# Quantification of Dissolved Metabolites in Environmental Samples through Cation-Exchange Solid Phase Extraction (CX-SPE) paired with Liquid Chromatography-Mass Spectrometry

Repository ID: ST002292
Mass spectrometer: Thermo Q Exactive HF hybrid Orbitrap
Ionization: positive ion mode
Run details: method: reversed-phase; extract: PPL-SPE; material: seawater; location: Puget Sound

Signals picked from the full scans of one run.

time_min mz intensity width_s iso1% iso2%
0.82 432.030 2.0e5 4 - -
0.82 155.082 1.9e5 4 - -
0.82 217.535 1.7e5 3 - -
0.82 99.532 1.6e5 10 - -
0.82 365.035 1.4e5 2 - -
0.82 178.144 1.4e5 6 - -
0.82 473.006 1.2e5 4 - -
0.82 222.543 1.2e5 2 - -
0.82 202.997 1.1e5 5 - -
0.82 151.112 9.5e4 5 - -
0.82 226.025 7.4e4 3 - -
0.82 156.966 6.9e4 5 - -
0.82 225.996 6.7e4 4 - -
0.83 171.138 1.3e5 11 - -
0.83 227.975 1.3e5 10 - -
0.83 223.097 1.1e5 10 - -
0.83 113.108 9.3e4 3 - -
0.83 227.103 8.3e4 2 - -
0.83 302.546 6.8e4 2 - -
0.83 155.993 6.3e4 2 - -
0.83 138.996 6.0e4 3 - -
0.83 223.989 1.1e5 10 - -
0.83 100.511 1.0e5 3 - -
0.83 136.062 8.2e4 3 - -
0.83 229.073 8.1e4 4 - -
0.83 174.076 7.9e4 4 - -
0.83 155.070 7.5e4 7 - -
0.84 139.073 1.7e5 4 - -
0.84 169.977 1.1e5 5 - -
0.84 101.116 8.6e4 10 - -
0.84 192.160 2.2e5 6 - -
0.84 584.934 2.1e5 6 - -
0.84 157.084 1.6e5 4 - -
0.84 130.098 1.5e5 4 - -
0.84 209.154 6.2e4 4 - -
0.85 110.522 1.3e5 3 - -
0.85 111.056 1.1e5 7 - -
0.85 149.953 1.0e5 10 - -
0.85 155.994 8.4e4 2 - -
0.85 234.947 7.0e4 5 - -
0.85 96.962 6.2e4 5 - -
0.85 221.008 6.1e4 2 - -
0.86 260.002 1.3e5 6 - -
0.86 543.907 1.2e5 6 49 -
0.86 155.107 1.1e5 11 - -
0.86 179.037 8.7e4 4 - -
0.86 167.107 7.5e4 9 - -
0.86 104.009 6.0e4 2 - -
0.86 218.975 3.8e5 7 - -
0.86 99.081 2.1e5 14 - -
0.86 200.973 1.2e5 5 - -
0.86 163.133 1.2e5 11 - -
0.86 273.127 9.5e4 6 - -
0.86 347.145 6.7e4 3 - -
0.86 177.948 6.3e4 3 - -
0.87 561.918 4.5e5 5 36 -
0.87 216.097 3.2e5 39 - -
0.87 128.951 2.5e5 6 - -
0.87 236.986 1.6e5 4 - -
0.87 579.928 1.4e5 5 45 -
0.87 152.017 9.2e4 7 - -
0.87 169.123 8.6e4 11 - -
0.87 167.964 7.8e4 6 - -
0.87 248.051 7.2e4 3 - -
0.87 199.170 6.9e4 7 - -
0.87 145.000 6.9e4 5 - -
0.87 149.035 6.4e4 5 - -
0.87 99.513 1.6e5 10 - -
0.87 167.549 1.4e5 8 - -
0.87 164.062 1.3e5 2 - -
0.87 131.082 8.9e4 5 - -
0.87 525.897 8.4e4 5 - -
0.87 566.923 7.0e4 4 - -
0.87 172.977 7.0e4 5 - -
0.87 213.278 6.9e4 2 - -
0.87 559.923 6.9e4 3 - -
0.87 191.023 6.8e4 6 - -
0.87 151.938 6.4e4 4 - -
0.87 214.906 6.3e4 3 - -
0.88 144.605 2.6e5 3 - -
0.88 107.086 1.1e5 11 - -
0.88 163.056 4.2e5 3 - -
0.88 175.119 2.3e5 4 - -
0.88 98.072 7.4e4 2 - -
0.88 119.086 6.5e4 6 - -
0.89 99.056 4.2e5 2 - -
0.89 134.987 2.4e5 10 - -
0.89 195.959 2.1e5 6 - -
0.89 90.948 1.9e5 4 - -
0.89 180.087 1.1e5 3 - -
0.89 547.902 1.1e5 2 - -
0.89 274.122 9.7e4 5 - -
0.89 565.912 2.2e5 2 - -
0.89 160.023 2.1e5 17 - -
0.89 167.093 1.9e5 1 - -
0.89 120.981 1.8e5 3 - -
0.89 168.096 1.7e5 1 - -
0.89 165.046 1.4e5 4 - -
0.89 159.011 1.0e5 11 - -
0.90 125.079 4.3e5 1 - -
0.90 246.145 2.7e5 3 - -
0.90 97.085 2.5e5 2 - -
0.90 256.155 3.7e5 2 - -
0.90 168.066 3.6e5 3 - -
0.90 112.051 3.4e5 2 - -
0.90 202.119 2.5e5 3 - -
0.90 150.055 2.4e5 2 - -
0.90 143.118 2.1e5 3 - -
0.90 151.073 2.0e5 1 - -
0.90 169.084 1.6e5 1 - -
0.90 322.150 1.5e5 2 - -
0.90 218.139 1.5e5 3 - -
0.90 232.093 1.5e5 2 - -
0.90 185.129 1.5e5 2 - -
0.90 290.135 1.5e5 1 - -
0.90 187.094 1.4e5 1 - -
0.90 198.124 1.4e5 2 - -
0.90 305.135 1.3e5 1 - -
0.90 152.068 1.3e5 1 - -
0.90 98.097 1.3e5 14 - -
0.90 140.082 1.1e5 2 - -
0.90 294.155 1.1e5 1 - -
0.91 130.050 4.6e5 2 - -
0.91 225.087 3.5e5 2 - -
0.91 204.123 3.0e5 3 - -
0.91 156.102 2.8e5 2 - -
0.91 215.103 2.7e5 2 - -
0.91 201.124 2.6e5 3 - -
0.91 215.139 2.3e5 3 - -
0.91 217.118 2.3e5 3 - -
0.91 200.128 2.3e5 5 - -
0.91 258.145 2.3e5 3 - -
0.91 254.103 2.3e5 2 - -
0.91 286.140 2.1e5 3 - -
0.91 210.076 2.1e5 2 - -
0.91 187.108 2.1e5 3 - -
0.91 288.156 2.1e5 3 - -
0.91 260.125 2.0e5 2 - -
0.91 212.128 1.9e5 2 - -
0.91 218.103 1.9e5 4 - -
0.91 284.125 1.9e5 7 - -
0.91 245.150 1.8e5 3 - -
0.91 266.103 1.8e5 3 - -
0.91 157.097 1.8e5 4 - -
0.91 316.151 1.8e5 3 - -
0.91 174.076 1.7e5 5 - -
0.91 229.082 1.6e5 2 - -
0.91 228.098 1.6e5 3 - -
0.91 289.140 1.6e5 3 - -
0.91 300.120 1.6e5 4 - -
0.91 231.134 1.6e5 3 - -
0.91 226.108 1.6e5 4 - -
0.91 254.139 1.6e5 7 - -
0.91 270.109 1.5e5 4 - -
0.91 264.145 1.5e5 2 - -
0.91 275.124 1.5e5 4 - -
0.91 240.135 1.4e5 3 - -
0.91 174.113 1.4e5 7 - -
0.91 169.097 1.4e5 9 - -
0.91 126.067 1.4e5 2 - -
0.91 272.161 1.3e5 3 - -
0.91 198.113 1.3e5 4 - -
0.91 97.077 1.3e5 1 - -
0.91 254.114 1.2e5 3 - -
0.91 317.135 1.2e5 3 - -
0.91 151.087 1.2e5 2 - -
0.91 328.115 1.2e5 5 - -
0.91 203.139 1.2e5 2 - -
0.91 230.103 1.2e5 18 - -
0.91 342.130 1.2e5 8 - -
0.91 144.066 1.1e5 2 - -
0.91 361.172 1.1e5 3 - -
0.91 338.182 1.1e5 2 - -
0.91 168.102 1.1e5 2 - -
0.91 252.145 9.6e4 2 - -
0.91 302.172 4.0e5 2 - -
0.91 200.103 3.8e5 3 - -
0.91 213.124 3.7e5 3 - -
0.91 224.128 3.3e5 2 - -
0.91 202.108 3.2e5 3 - -
0.91 199.108 3.2e5 2 - -
0.91 259.129 3.1e5 3 - -
0.91 243.134 3.0e5 3 - -
0.91 186.113 3.0e5 2 - -
0.91 227.103 3.0e5 5 - -
0.91 241.119 2.9e5 4 - -
0.91 257.114 2.9e5 3 - -
0.91 257.150 2.8e5 3 - -
0.91 185.092 2.8e5 2 - -
0.91 180.124 2.7e5 2 - -
0.91 126.055 2.7e5 3 - -
0.91 245.114 2.5e5 3 - -
0.91 208.097 2.5e5 3 - -
0.91 258.109 2.5e5 3 - -
0.91 232.118 2.5e5 3 - -
0.91 223.108 2.5e5 3 - -
0.91 243.098 2.4e5 3 - -
0.91 276.156 2.4e5 2 - -
0.91 242.114 2.3e5 3 - -
0.91 224.092 2.3e5 3 - -
0.91 211.108 2.2e5 8 - -
0.91 238.108 2.2e5 4 - -
0.91 244.118 2.2e5 3 - -
0.91 287.124 2.1e5 4 - -
0.91 188.128 2.1e5 2 - -
0.91 209.092 2.0e5 12 - -
0.91 125.071 2.0e5 3 - -
0.91 276.108 2.0e5 3 - -
0.91 204.087 2.0e5 3 - -
0.91 256.130 1.9e5 3 - -
0.91 181.134 1.9e5 1 - -
0.91 114.055 1.9e5 4 - -
0.91 329.098 1.9e5 4 - -
0.91 227.139 1.8e5 4 - -
0.91 255.134 1.8e5 9 - -
0.91 236.092 1.8e5 3 - -
0.91 225.124 1.7e5 8 - -
0.91 186.076 1.7e5 14 - -
0.91 226.119 1.7e5 2 - -
0.91 276.145 1.7e5 3 - -
0.91 317.183 1.7e5 5 - -
0.91 230.114 1.7e5 3 - -
0.91 298.140 1.7e5 3 - -
0.91 184.134 1.6e5 3 - -
0.91 246.134 1.6e5 3 - -
0.91 194.082 1.6e5 3 - -
0.91 294.119 1.6e5 2 - -
0.91 270.134 1.6e5 4 - -
0.91 214.118 1.5e5 7 - -
0.91 160.097 1.5e5 3 - -
0.91 312.120 1.5e5 4 - -
0.91 285.145 1.5e5 5 - -
0.91 314.135 1.5e5 6 - -
0.91 301.140 1.5e5 7 - -
0.91 346.162 1.5e5 2 - -
0.91 313.140 1.4e5 16 - -
0.91 324.120 1.4e5 7 - -
0.91 286.129 1.4e5 7 - -
0.91 262.129 1.3e5 3 - -
0.91 165.103 1.3e5 1 - -
0.91 184.108 1.3e5 1 - -
0.91 228.134 1.3e5 2 - -
0.91 298.104 1.3e5 3 - -
0.91 303.156 1.3e5 2 - -
0.91 286.104 1.3e5 3 - -
0.91 274.140 1.3e5 2 - -
0.91 310.140 1.3e5 5 - -
0.91 232.082 1.3e5 6 - -
0.91 230.139 1.2e5 4 - -
0.91 259.093 1.2e5 6 - -
0.91 198.076 1.2e5 17 - -
0.91 182.118 1.2e5 7 - -
0.91 330.166 1.2e5 4 - -
0.91 399.104 1.2e5 8 - -
0.91 331.114 1.1e5 5 - -
0.91 333.177 1.1e5 1 - -
0.91 328.140 1.1e5 6 - -
0.91 234.134 1.1e5 5 - -
0.91 328.151 1.1e5 3 - -
0.91 345.130 1.1e5 8 - -
0.91 249.124 1.1e5 2 - -
0.91 156.066 1.0e5 11 - -
0.91 293.114 9.4e4 11 - -
0.92 179.017 4.8e5 2 - -
0.92 234.049 4.5e5 2 - -
0.92 239.139 4.0e5 2 - -
0.92 133.541 4.0e5 2 - -
0.92 190.108 4.0e5 2 - -
0.92 128.030 3.7e5 2 - -
0.92 104.043 3.5e5 2 - -
0.92 188.092 3.3e5 2 - -
0.92 122.060 3.2e5 62 - -
0.92 261.145 3.2e5 2 - -
0.92 105.049 3.0e5 2 - -
0.92 202.180 2.9e5 2 - -
0.92 285.109 2.9e5 5 - -
0.92 313.103 2.7e5 12 - -
0.92 211.072 2.7e5 2 - -
0.92 299.124 2.7e5 9 - -
0.92 271.129 2.7e5 8 - -
0.92 297.109 2.7e5 14 - -
0.92 311.124 2.5e5 36 - -
0.92 327.119 2.3e5 19 - -
0.92 244.130 2.3e5 3 - -
0.92 110.526 2.3e5 2 - -
0.92 239.103 2.2e5 4 - -
0.92 180.137 2.2e5 1 - -
0.92 158.081 2.2e5 3 - -
0.92 228.123 2.1e5 4 - -
0.92 343.114 2.1e5 12 - -
0.92 216.123 2.1e5 3 - -
0.92 197.092 2.0e5 10 - -
0.92 119.531 2.0e5 2 - -
0.92 272.125 2.0e5 3 - -
0.92 273.109 2.0e5 4 - -
0.92 214.026 1.9e5 1 - -
0.92 267.098 1.9e5 13 - -
0.92 272.113 1.9e5 3 - -
0.92 341.098 1.9e5 9 - -
0.92 210.027 1.9e5 2 - -
0.92 258.134 1.9e5 3 - -
0.92 213.087 1.8e5 4 - -
0.92 357.130 1.8e5 7 - -
0.92 283.093 1.8e5 9 - -
0.92 301.103 1.8e5 6 - -
0.92 218.005 1.8e5 2 - -
0.92 329.135 1.7e5 8 - -
0.92 231.098 1.7e5 3 - -
0.92 185.034 1.6e5 2 - -
0.92 146.081 1.6e5 3 - -
0.92 197.027 1.6e5 2 - -
0.92 220.119 1.6e5 7 - -
0.92 176.092 1.5e5 2 - -
0.92 338.135 1.5e5 8 - -
0.92 258.098 1.5e5 4 - -
0.92 302.135 1.5e5 3 - -
0.92 303.167 1.5e5 3 - -
0.92 195.129 1.5e5 2 - -
0.92 240.123 1.5e5 6 - -
0.92 139.087 1.4e5 3 - -
0.92 200.092 1.4e5 9 - -
0.92 210.113 1.4e5 8 - -
0.92 320.182 1.4e5 1 - -
0.92 260.113 1.4e5 5 - -
0.92 268.118 1.4e5 6 - -
0.92 326.135 1.4e5 4 - -
0.92 206.103 1.4e5 3 - -
0.92 241.082 1.4e5 4 - -
0.92 296.125 1.4e5 7 - -
0.92 246.098 1.4e5 3 - -
0.92 304.140 1.3e5 2 - -
0.92 354.130 1.3e5 4 - -
0.92 242.139 1.3e5 3 - -
0.92 284.113 1.3e5 2 - -
0.92 274.129 1.3e5 7 - -
0.92 300.145 1.3e5 4 - -
0.92 288.145 1.2e5 3 - -
0.92 373.125 1.2e5 12 - -
0.92 272.150 1.2e5 6 - -
0.92 248.113 1.2e5 3 - -
0.92 330.130 1.2e5 3 - -
0.92 303.119 1.2e5 6 - -
0.92 359.109 1.1e5 6 - -
0.92 282.134 1.1e5 14 - -
0.92 212.103 1.1e5 3 - -
0.92 304.103 1.1e5 8 - -
0.92 300.156 1.1e5 3 - -
0.92 356.146 1.1e5 5 - -
0.92 291.156 1.1e5 2 - -
0.92 302.124 1.0e5 40 - -
0.92 370.125 1.0e5 3 - -
0.92 312.145 1.0e5 14 - -
0.92 277.140 9.9e4 3 - -
0.92 266.114 9.8e4 3 - -
0.92 312.156 9.5e4 8 - -
0.92 252.060 4.7e5 2 - -
0.92 139.538 3.0e5 2 - -
0.92 269.114 2.9e5 9 - -
0.92 183.038 2.9e5 2 - -
0.92 131.039 2.8e5 3 - -
0.92 218.047 2.7e5 1 - -
0.92 255.098 2.3e5 8 - -
0.92 315.119 2.2e5 4 - -
0.92 127.527 2.0e5 1 - -
0.92 355.114 2.0e5 20 - -
0.92 325.103 2.0e5 14 - -
0.92 281.114 2.0e5 21 - -
0.92 220.043 1.9e5 2 - -
0.92 93.058 1.9e5 2 - -
0.92 271.093 1.9e5 6 - -
0.92 341.135 1.8e5 32 - -
0.92 222.113 1.8e5 15 - -
0.92 371.109 1.8e5 8 - -
0.92 203.103 1.8e5 3 - -
0.92 160.108 1.8e5 2 - -
0.92 282.109 1.8e5 3 - -
0.92 243.059 1.7e5 2 - -
0.92 288.203 1.7e5 2 - -
0.92 170.118 1.7e5 8 - -
0.92 334.161 1.7e5 3 - -
0.92 253.082 1.5e5 3 - -
0.92 340.115 1.5e5 4 - -
0.92 348.177 1.5e5 6 - -
0.92 383.109 1.5e5 14 - -
0.92 198.008 1.4e5 2 - -
0.92 353.098 1.4e5 14 - -
0.92 288.108 1.4e5 7 - -
0.92 214.144 1.4e5 8 - -
0.92 268.130 1.3e5 2 - -
0.92 299.088 1.2e5 7 - -
0.92 288.119 1.2e5 3 - -
0.92 284.150 1.1e5 14 - -
0.92 314.124 1.1e5 8 - -
0.92 382.125 1.1e5 9 - -
0.92 336.129 1.0e5 3 - -
0.93 273.145 3.7e5 3 - -
0.93 304.151 2.1e5 3 - -
0.93 290.172 2.0e5 3 - -
0.93 309.109 1.7e5 20 - -
0.93 201.087 1.2e5 7 - -
